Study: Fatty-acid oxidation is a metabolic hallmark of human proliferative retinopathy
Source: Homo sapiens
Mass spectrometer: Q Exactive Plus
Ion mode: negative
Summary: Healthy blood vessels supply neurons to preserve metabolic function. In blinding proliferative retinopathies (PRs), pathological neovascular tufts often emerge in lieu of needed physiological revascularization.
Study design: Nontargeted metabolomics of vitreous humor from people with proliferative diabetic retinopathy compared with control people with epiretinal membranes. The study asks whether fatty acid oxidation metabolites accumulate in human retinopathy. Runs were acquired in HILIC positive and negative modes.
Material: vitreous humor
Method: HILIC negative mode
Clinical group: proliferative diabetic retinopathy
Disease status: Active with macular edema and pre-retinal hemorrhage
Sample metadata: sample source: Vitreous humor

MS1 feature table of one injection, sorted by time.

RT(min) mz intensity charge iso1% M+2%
2.80 263.107 1.5e5 - - -
2.80 114.056 1.4e6 - - -
2.80 155.002 6.5e5 - - -
2.80 291.102 1.8e5 - - -
2.81 459.312 1.9e5 - - -
2.82 99.006 1.3e6 - - -
2.82 265.148 1.2e6 1 16 4
2.82 141.011 1.0e6 - - -
2.82 257.070 4.9e5 - - -
2.82 414.254 2.8e5 - - -
2.82 493.318 2.6e5 - - -
2.82 71.014 2.4e5 - - -
2.82 432.265 1.8e5 - - -
2.82 475.307 1.7e5 1 22 -
2.82 212.061 1.7e5 - - -
2.82 448.260 1.4e5 - - -
2.82 243.030 1.3e5 - - -
2.82 523.328 1.3e5 - - -
2.83 160.912 4.2e5 - - -
2.83 137.036 1.9e5 - - -
2.83 497.313 1.6e5 - - -
2.83 112.986 1.6e5 - - -
2.83 334.144 1.6e5 - - -
2.83 190.999 1.4e5 - - -
2.83 390.255 3.1e5 - - -
2.83 480.287 1.2e5 - - -
2.83 100.934 6.9e5 - - -
2.83 100.497 2.2e5 - - -
2.84 176.984 5.6e5 - - -
2.84 158.912 4.9e5 - - -
2.84 494.302 4.7e5 - - -
2.84 178.072 1.5e5 - - -
2.84 420.265 1.5e5 - - -
2.84 418.249 1.4e5 - - -
2.84 115.921 1.3e5 - - -
2.84 168.064 1.3e5 - - -
2.84 157.012 1.2e5 - - -
2.85 102.056 1.3e6 1 3 -
2.85 433.297 1.1e6 1 21 -
2.85 178.087 2.6e5 - - -
2.85 406.250 1.7e5 - - -
2.85 391.239 1.6e5 - - -
2.85 85.027 1.4e5 - - -
2.85 261.127 1.3e5 - - -
2.86 89.024 1.5e6 - - -
2.86 467.302 2.1e5 - - -
2.86 449.292 4.6e5 - - -
2.86 169.017 3.2e5 - - -
2.86 115.059 2.4e5 - - -
2.86 221.085 1.7e5 - - -
2.86 83.011 1.6e5 - - -
2.86 289.073 1.6e5 - - -
2.86 581.371 1.4e5 - - -
2.86 182.044 1.2e5 - - -
2.87 463.307 3.0e5 - - -
2.87 508.317 2.7e5 1 43 -
2.87 482.302 2.0e5 - - -
2.87 239.096 1.3e5 - - -
2.87 184.059 5.2e5 - - -
2.87 143.035 2.2e5 - - -
2.87 506.302 1.9e5 - - -
2.87 435.276 1.8e5 - - -
2.87 617.350 1.5e5 - - -
2.87 278.154 1.5e5 - - -
2.87 139.979 1.3e5 - - -
2.88 225.080 3.4e5 - - -
2.88 551.359 2.0e5 - - -
2.88 196.059 1.7e6 1 9 -
2.88 208.073 1.0e6 - - -
2.88 116.072 1.0e6 - - -
2.88 339.200 5.3e5 1 18 -
2.88 192.070 5.0e5 - - -
2.88 468.286 3.2e5 - - -
2.88 195.051 2.9e5 - - -
2.88 246.981 2.4e5 - - -
2.88 492.286 2.4e5 - - -
2.88 481.318 1.9e5 - - -
2.88 442.271 1.3e5 - - -
2.89 194.057 4.8e5 - - -
2.89 253.075 4.1e5 - - -
2.89 512.331 2.9e5 - - -
2.89 635.360 1.2e5 - - -
2.89 510.296 1.2e5 - - -
2.89 326.188 2.9e5 - - -
2.89 554.372 1.3e5 - - -
2.90 309.171 1.5e5 - - -
2.90 208.069 7.3e5 - - -
2.90 297.147 7.2e5 1 14 -
2.90 194.053 3.8e5 - - -
2.90 408.284 2.9e5 - - -
2.90 303.005 2.5e5 - - -
2.90 499.328 2.5e5 1 21 -
2.90 317.021 2.3e5 - - -
2.90 360.065 1.8e5 - - -
2.90 407.188 1.4e5 - - -
2.90 431.282 1.2e5 - - -
2.90 599.382 1.2e5 - - -
2.90 325.185 1.3e6 - - -
2.90 525.343 6.9e5 1 30 -
2.90 299.117 6.1e5 1 20 -
2.90 174.059 3.1e5 - - -
2.90 278.062 2.0e5 - - -
2.90 209.074 1.9e5 - - -
2.90 197.068 1.4e5 - - -
2.90 182.013 1.3e5 - - -
2.90 293.176 1.2e5 - - -
2.91 209.066 5.4e5 - - -
2.91 214.079 2.5e5 - - -
2.91 86.000 2.3e5 - - -
2.91 235.112 2.3e5 - - -
2.91 148.999 2.0e5 - - -
2.91 537.343 2.9e5 - - -
2.91 123.012 1.6e5 - - -
2.91 393.172 1.4e5 - - -
2.92 142.023 4.3e5 - - -
2.92 122.022 3.3e5 - - -
2.92 141.006 2.6e5 - - -
2.92 299.006 1.5e5 - - -
2.92 141.008 4.6e5 - - -
2.92 171.139 1.8e5 - - -
2.92 439.307 1.2e5 - - -
2.93 328.985 1.5e5 - - -
2.93 311.169 1.2e6 1 21 -
2.93 286.105 2.5e5 - - -
2.93 235.018 1.9e5 - - -
2.93 82.003 1.6e5 - - -
2.94 195.025 4.4e5 - - -
2.94 267.091 2.6e5 - - -
2.94 385.008 2.5e5 - - -
2.94 127.051 1.8e5 - - -
2.94 399.024 1.7e5 - - -
2.94 248.997 1.4e5 - - -
2.94 673.378 1.2e5 - - -
2.95 114.025 1.3e5 - - -
2.95 297.154 3.2e5 - - -
2.95 178.072 1.4e5 - - -
2.95 278.032 1.3e5 - - -
2.97 212.066 4.3e5 - - -
2.97 394.054 2.6e5 - - -
2.98 150.040 1.9e5 - - -
2.98 239.096 1.7e5 - - -
2.98 554.372 1.4e5 - - -
2.99 312.050 3.9e5 - - -
2.99 476.056 2.0e5 - - -
2.99 149.047 1.8e5 - - -
2.99 141.026 5.9e5 - - -
2.99 76.970 1.9e5 - - -
3.00 116.973 2.1e5 - - -
3.00 432.265 1.8e5 - - -
3.00 182.021 1.4e5 - - -
3.01 467.011 1.8e5 - - -
3.01 141.041 2.4e5 - - -
3.01 141.036 1.8e5 - - -
3.01 157.012 1.4e5 - - -
3.02 266.067 2.9e5 - - -
3.02 286.105 1.8e5 - - -
3.02 581.371 1.4e5 - - -
3.02 142.012 1.3e5 - - -
3.03 414.254 2.1e5 - - -
3.04 128.005 2.8e5 - - -
3.04 239.129 2.4e5 - - -
3.04 486.316 1.7e5 - - -
3.04 154.947 1.7e5 - - -
3.04 112.986 1.7e5 - - -
3.04 410.081 6.4e5 - - -
3.04 247.078 5.3e5 - - -
3.04 605.041 2.4e5 - - -
3.04 116.972 1.7e5 - - -
3.05 165.075 9.4e5 - - -
3.05 328.078 7.9e5 - - -
3.05 492.084 4.5e5 - - -
3.05 278.031 1.7e5 - - -
3.06 574.088 3.5e5 - - -
3.07 147.045 4.2e5 - - -
3.07 413.003 1.8e5 - - -
3.07 411.085 1.7e5 - - -
3.08 281.249 4.4e5 - - -
3.08 183.086 2.2e5 - - -
3.08 214.079 2.1e5 - - -
3.08 329.082 1.7e5 - - -
3.08 365.268 4.1e5 - - -
3.08 269.010 1.6e5 - - -
3.08 360.035 1.6e5 - - -
3.09 130.051 2.7e5 - - -
3.09 135.031 1.6e5 - - -
3.10 189.003 6.1e5 - - -
3.10 267.091 2.1e5 - - -
3.10 212.055 2.1e5 - - -
3.10 456.017 1.9e5 - - -
3.10 328.985 1.8e5 - - -
3.10 188.010 9.3e5 - - -
3.10 305.041 2.9e5 - - -
3.11 385.008 2.2e5 - - -
3.12 580.060 3.6e5 - - -
3.12 279.233 1.7e5 - - -
3.12 70.340 1.6e5 - - -
3.12 252.047 6.2e5 - - -
3.12 365.223 3.8e5 - - -
3.12 214.082 3.0e5 - - -
3.12 286.105 2.2e5 - - -
